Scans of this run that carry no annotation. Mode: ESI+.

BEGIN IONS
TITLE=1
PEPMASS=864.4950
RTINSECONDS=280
864.4942 100
620.3746 17
521.3093 21
450.2678 26
337.1869 40
309.1877 14
266.1497 16
240.1335 28
217.1332 26
169.0962 12
END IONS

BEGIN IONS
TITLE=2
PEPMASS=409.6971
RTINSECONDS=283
409.6971 100
402.7037 1
395.7017 2
374.6827 1
374.1774 2
360.1818 4
345.1686 2
339.1569 1
170.0589 1
130.0644 11
END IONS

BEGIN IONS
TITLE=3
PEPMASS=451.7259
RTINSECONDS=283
451.7257 100
438.2302 4
437.7273 8
407.2066 1
402.2101 2
389.2023 3
388.1921 1
381.1897 1
352.6749 3
345.6674 4
END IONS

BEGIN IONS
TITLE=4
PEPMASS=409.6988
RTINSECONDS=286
409.6983 100
402.6931 2
395.7024 3
378.1176 2
374.1797 3
360.1807 2
345.1660 2
331.6726 2
131.0669 2
130.0652 13
END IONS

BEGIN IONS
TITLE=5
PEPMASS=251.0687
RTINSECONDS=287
251.0694 100
227.0829 11
195.0604 7
176.0713 9
166.0903 7
163.0697 9
160.0839 7
147.1205 12
134.8672 11
119.0819 9
END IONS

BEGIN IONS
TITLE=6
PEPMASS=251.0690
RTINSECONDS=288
251.0709 100
215.1707 7
195.0671 27
137.0599 19
END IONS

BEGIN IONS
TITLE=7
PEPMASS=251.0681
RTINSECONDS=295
251.0691 100
235.0697 10
233.1999 8
233.1149 11
227.0187 9
204.0221 9
195.0639 13
191.1113 10
175.0110 10
105.0352 8
END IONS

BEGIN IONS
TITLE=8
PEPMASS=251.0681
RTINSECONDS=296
251.0685 100
241.0981 4
210.9000 4
209.0020 7
206.1565 7
205.0111 6
204.0138 6
196.0603 5
187.0140 6
162.0684 4
END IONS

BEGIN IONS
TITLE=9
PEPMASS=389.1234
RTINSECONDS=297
389.1264 100
374.1029 11
373.0913 9
361.0788 5
360.0799 17
359.0776 46
349.1467 14
315.0552 5
213.0580 5
187.0771 5
END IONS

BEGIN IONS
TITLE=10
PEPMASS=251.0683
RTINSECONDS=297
251.0692 100
232.0948 6
230.1078 5
204.0291 4
195.0645 10
192.0719 4
133.0959 6
122.1031 4
113.0632 4
81.0709 4
END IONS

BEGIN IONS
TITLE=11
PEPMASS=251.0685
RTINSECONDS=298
251.0677 100
232.1347 4
221.1096 4
207.1405 11
195.0672 15
183.0808 3
181.0393 6
168.0785 5
135.1215 3
132.9598 6
END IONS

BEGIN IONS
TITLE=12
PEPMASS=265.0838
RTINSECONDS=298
265.0857 100
231.0561 15
180.1075 13
179.0430 13
178.0563 17
177.0519 24
148.0291 15
141.0307 17
134.0218 15
127.0540 13
END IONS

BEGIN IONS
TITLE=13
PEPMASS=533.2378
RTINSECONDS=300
533.2434 100
515.2322 26
413.1994 32
412.2208 29
411.2184 32
369.2071 50
245.1192 24
243.1013 23
161.0584 90
147.0812 27
END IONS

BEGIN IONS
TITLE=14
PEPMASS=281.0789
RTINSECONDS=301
279.1017 64
267.0690 64
258.0825 100
250.0580 81
225.1931 76
211.1040 55
197.0458 53
170.9970 81
140.0217 78
111.0862 57
END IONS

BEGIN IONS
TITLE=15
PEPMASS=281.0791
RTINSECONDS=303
281.0766 100
266.2179 10
260.1112 6
245.1485 7
230.0885 6
221.0952 8
208.1171 10
177.0036 9
125.0081 7
115.0758 6
END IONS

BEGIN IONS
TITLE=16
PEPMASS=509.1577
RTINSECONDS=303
299.0880 20
282.0798 18
281.0796 100
280.9625 3
269.0847 12
266.0814 3
265.0856 9
252.0705 8
251.0697 34
251.0049 3
END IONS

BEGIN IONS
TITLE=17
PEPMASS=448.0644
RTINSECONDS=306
448.0638 18
283.0737 3
282.0819 3
281.0787 36
196.0057 9
195.0120 9
194.0091 100
165.9775 7
161.0258 2
136.0206 3
END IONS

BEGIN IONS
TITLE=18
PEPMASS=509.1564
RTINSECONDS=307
300.0974 4
299.0898 22
282.0822 14
281.0783 100
280.1305 5
269.0793 18
267.0987 3
265.0809 7
252.0712 12
251.0692 45
END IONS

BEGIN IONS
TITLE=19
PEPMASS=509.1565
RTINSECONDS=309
299.0882 23
282.0834 24
281.0791 100
270.0800 4
269.0775 6
266.0911 5
265.0826 7
252.0694 5
251.0688 62
177.0577 5
END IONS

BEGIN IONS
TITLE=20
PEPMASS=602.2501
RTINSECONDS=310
602.2507 100
353.1029 62
349.1353 24
346.2431 13
345.2392 78
310.1079 17
244.0573 13
243.1706 39
125.0570 32
81.0299 23
END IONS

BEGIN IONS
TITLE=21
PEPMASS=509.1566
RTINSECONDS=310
299.0901 20
283.0839 3
282.0839 15
281.0804 100
280.1375 3
269.0818 12
265.0790 10
251.0682 58
151.1091 3
98.9755 3
END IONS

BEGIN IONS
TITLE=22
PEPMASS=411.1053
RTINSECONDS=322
411.1078 100
409.2199 15
396.0958 4
395.1140 13
331.0599 4
315.0575 4
241.0557 6
185.1188 6
181.0796 8
131.0830 5
END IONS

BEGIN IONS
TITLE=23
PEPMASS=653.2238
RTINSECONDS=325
653.2263 22
412.1154 31
411.1040 69
405.1695 100
403.1566 30
227.1449 34
217.0477 52
179.0334 79
163.0630 22
153.0200 42
END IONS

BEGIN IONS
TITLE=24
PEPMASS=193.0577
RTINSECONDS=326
179.0902 77
170.2164 35
170.0439 100
166.0860 64
152.0291 77
150.0536 38
150.0329 37
143.0250 47
135.0437 92
129.0686 41
END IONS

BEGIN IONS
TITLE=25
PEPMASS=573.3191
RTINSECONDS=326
349.1412 44
346.2427 14
345.2407 100
345.1982 8
344.1491 31
272.0581 5
243.1694 18
183.0990 5
125.0592 19
81.0308 10
END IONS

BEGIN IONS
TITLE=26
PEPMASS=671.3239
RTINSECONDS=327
671.3221 100
423.1815 18
421.1619 21
411.1025 45
406.1750 24
405.1700 52
403.1488 15
349.1432 17
179.0326 22
153.0158 17
END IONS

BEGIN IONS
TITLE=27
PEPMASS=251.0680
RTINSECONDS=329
251.0659 100
234.1579 8
195.1417 17
192.1805 12
191.1790 15
175.1435 11
154.0581 18
146.0707 11
90.0897 16
END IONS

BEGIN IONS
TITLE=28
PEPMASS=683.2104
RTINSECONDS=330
681.3860 5
457.1368 7
456.1347 19
455.1323 100
440.1079 10
427.0953 9
426.0790 5
425.0853 22
405.1866 4
197.1407 4
END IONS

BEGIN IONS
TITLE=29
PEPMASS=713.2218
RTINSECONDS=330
457.1418 9
456.1349 34
455.1310 100
440.1027 12
426.0891 9
425.0799 19
325.1129 11
323.1491 13
229.0845 11
151.0779 10
END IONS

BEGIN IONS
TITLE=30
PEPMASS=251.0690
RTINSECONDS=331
251.0677 100
215.0340 9
207.1021 8
196.0662 9
189.0089 10
149.0575 9
120.0439 19
END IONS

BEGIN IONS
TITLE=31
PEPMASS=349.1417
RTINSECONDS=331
349.1438 100
347.0799 5
329.9966 4
229.0849 9
197.0463 4
187.0782 4
179.0365 4
166.0744 5
121.0289 8
85.0665 5
END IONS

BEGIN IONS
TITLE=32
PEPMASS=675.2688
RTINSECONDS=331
675.2693 100
635.2430 12
634.2486 20
633.2609 36
574.2374 12
573.2330 19
473.1796 19
471.1632 11
457.1526 12
349.1411 35
END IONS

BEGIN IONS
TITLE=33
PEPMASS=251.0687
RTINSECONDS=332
251.0685 100
177.0502 13
165.0485 8
163.0638 12
159.0618 9
158.9962 8
129.1324 8
127.1126 9
120.0826 21
119.0874 10
END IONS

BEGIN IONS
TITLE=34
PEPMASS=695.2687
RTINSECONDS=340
397.1185 2
396.1144 15
395.1112 59
380.0891 9
366.0649 5
365.0640 20
325.1548 2
324.1505 15
323.1475 100
END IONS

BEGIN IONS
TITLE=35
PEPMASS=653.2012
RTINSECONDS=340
651.2758 5
396.1131 18
395.1112 100
380.0869 12
365.0630 22
352.0501 6
350.0476 7
325.1619 3
324.1483 7
323.1475 9
END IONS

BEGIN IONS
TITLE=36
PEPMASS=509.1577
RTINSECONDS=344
507.2610 7
299.0894 18
282.0849 14
281.0797 100
272.0657 4
269.0803 13
265.0845 15
259.0962 5
251.0667 36
229.0928 6
END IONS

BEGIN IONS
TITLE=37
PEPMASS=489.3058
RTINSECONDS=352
265.0831 41
260.1006 39
259.0965 100
245.1182 12
244.0610 14
243.1040 21
229.0859 21
217.0470 14
151.1484 11
147.0441 12
END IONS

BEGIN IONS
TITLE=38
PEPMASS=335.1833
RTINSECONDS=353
335.1822 100
333.1752 4
333.1180 10
315.1096 5
310.1062 5
310.0721 4
284.0676 4
203.1817 4
189.0174 5
141.1642 4
END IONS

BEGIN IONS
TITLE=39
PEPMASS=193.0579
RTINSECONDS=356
193.0557 37
185.0641 26
179.0473 23
170.9718 14
170.0416 44
161.0656 14
161.0361 100
152.0275 29
135.0823 15
132.0347 13
END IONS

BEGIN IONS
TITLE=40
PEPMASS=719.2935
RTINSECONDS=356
719.2925 100
701.2809 10
675.2644 10
674.2559 18
673.2472 9
573.1978 9
542.2176 10
514.1724 13
513.1776 27
512.1650 24
END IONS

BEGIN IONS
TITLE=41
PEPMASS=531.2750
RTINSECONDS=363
531.2761 12
411.1811 3
397.1996 4
263.1287 9
135.0791 4
133.0652 10
120.0898 9
119.0856 100
116.0716 5
91.0557 3
END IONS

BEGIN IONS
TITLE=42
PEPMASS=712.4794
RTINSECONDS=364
300.2814 3
299.2798 16
298.2750 73
281.2665 21
280.2641 100
263.2410 2
262.2511 4
251.2547 2
250.2546 3
END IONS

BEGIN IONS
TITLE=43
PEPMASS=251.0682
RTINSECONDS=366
251.0696 100
228.0649 11
214.0583 10
211.0448 13
197.1129 9
195.0609 11
181.0604 9
152.0339 8
139.1150 10
107.0751 12
END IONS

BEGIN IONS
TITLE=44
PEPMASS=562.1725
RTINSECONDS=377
562.1730 100
560.3080 7
559.2897 14
544.1613 6
346.6710 5
338.1083 6
310.1098 7
310.0689 5
308.0938 8
268.0607 7
END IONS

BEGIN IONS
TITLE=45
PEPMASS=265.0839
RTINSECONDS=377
265.0853 100
247.0942 9
229.0901 10
226.0391 10
200.0603 9
195.0566 27
179.0170 10
149.1347 9
134.0616 11
104.1067 10
END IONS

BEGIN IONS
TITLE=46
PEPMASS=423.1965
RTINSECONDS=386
423.1974 100
405.1642 5
381.0927 2
369.1293 2
249.0757 5
219.0652 10
195.0295 2
177.0185 4
165.0156 3
153.0187 2
END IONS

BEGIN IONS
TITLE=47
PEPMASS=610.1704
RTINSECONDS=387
610.1721 100
607.4022 14
350.1473 11
349.1440 37
338.1014 27
311.1066 10
310.1082 49
272.0549 20
244.0596 10
219.0639 11
END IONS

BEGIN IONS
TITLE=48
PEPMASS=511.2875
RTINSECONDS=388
511.2878 100
509.2880 2
299.0889 5
282.0806 7
281.0789 23
269.2068 2
269.0820 2
265.0882 1
259.0750 1
251.0671 12
END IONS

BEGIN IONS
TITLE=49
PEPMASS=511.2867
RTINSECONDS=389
511.2845 50
299.0886 28
282.0829 13
281.0785 100
269.2061 9
269.0775 10
266.0801 5
252.0703 7
251.0686 35
229.0835 5
END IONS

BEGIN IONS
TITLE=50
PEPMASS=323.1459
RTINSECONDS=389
323.1486 100
295.0776 13
294.0752 44
281.0796 41
268.0566 9
266.0802 9
241.0478 9
239.0698 12
233.1400 38
109.1036 9
END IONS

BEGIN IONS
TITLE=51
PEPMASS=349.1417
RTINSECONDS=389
349.1426 100
347.2166 5
306.1762 5
296.1540 5
284.0546 6
242.0519 5
227.1305 4
203.0123 4
153.0856 5
119.0873 4
END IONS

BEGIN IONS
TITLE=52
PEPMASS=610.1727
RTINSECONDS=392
610.1726 100
349.1440 38
339.1220 31
338.1146 28
323.0928 26
274.0702 37
273.0630 52
272.0548 83
244.0586 29
203.0343 33
END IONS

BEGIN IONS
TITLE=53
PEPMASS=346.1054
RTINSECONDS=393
346.1071 100
344.3367 5
344.2463 5
329.0994 4
243.1714 24
216.1222 4
183.1138 5
183.0999 5
177.1643 4
125.0589 15
END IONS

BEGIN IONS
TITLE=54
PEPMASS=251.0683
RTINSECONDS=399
251.0671 100
249.0753 31
239.0645 25
237.0675 22
216.0541 19
207.0492 42
195.0635 13
188.9664 14
159.0207 11
119.0494 16
END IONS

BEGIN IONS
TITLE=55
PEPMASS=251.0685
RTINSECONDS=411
251.0656 100
188.0342 10
183.0755 10
181.0421 12
166.0813 10
161.0634 11
135.1159 10
125.0946 11
121.0286 11
107.0497 10
END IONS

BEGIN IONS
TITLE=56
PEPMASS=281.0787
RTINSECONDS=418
281.0785 100
243.1271 12
240.0972 11
229.0724 10
183.0739 11
162.9444 12
151.0765 9
125.0017 10
123.1132 12
105.0702 9
END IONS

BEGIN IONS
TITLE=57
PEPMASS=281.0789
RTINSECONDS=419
281.0818 100
279.2310 9
275.0515 9
260.1358 10
259.1192 11
227.1001 12
189.0926 9
144.0952 11
103.0887 16
79.0526 11
END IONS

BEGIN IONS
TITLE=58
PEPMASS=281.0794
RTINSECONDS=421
281.0787 100
263.0868 9
244.0618 13
225.1451 11
213.0462 9
179.1758 10
177.0429 9
167.0427 9
157.0585 12
153.0500 10
END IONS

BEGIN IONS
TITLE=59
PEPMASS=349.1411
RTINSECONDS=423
349.1432 100
347.1718 51
337.0749 9
272.2745 8
229.0850 12
224.0521 14
177.0544 9
165.0384 8
131.0006 8
85.0996 9
END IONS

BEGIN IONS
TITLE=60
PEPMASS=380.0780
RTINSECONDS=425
380.0785 100
349.1863 2
314.1469 5
313.1455 13
243.1030 3
230.0934 2
229.0470 3
217.0148 7
187.0588 3
186.0554 7
END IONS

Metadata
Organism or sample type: Citrus sinensis
Acquired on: maXis 4G
Preparation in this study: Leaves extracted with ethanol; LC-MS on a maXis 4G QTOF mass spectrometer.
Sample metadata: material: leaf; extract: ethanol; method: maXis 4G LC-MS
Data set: UCR citrus survivor study orchard samples 2018
Accession: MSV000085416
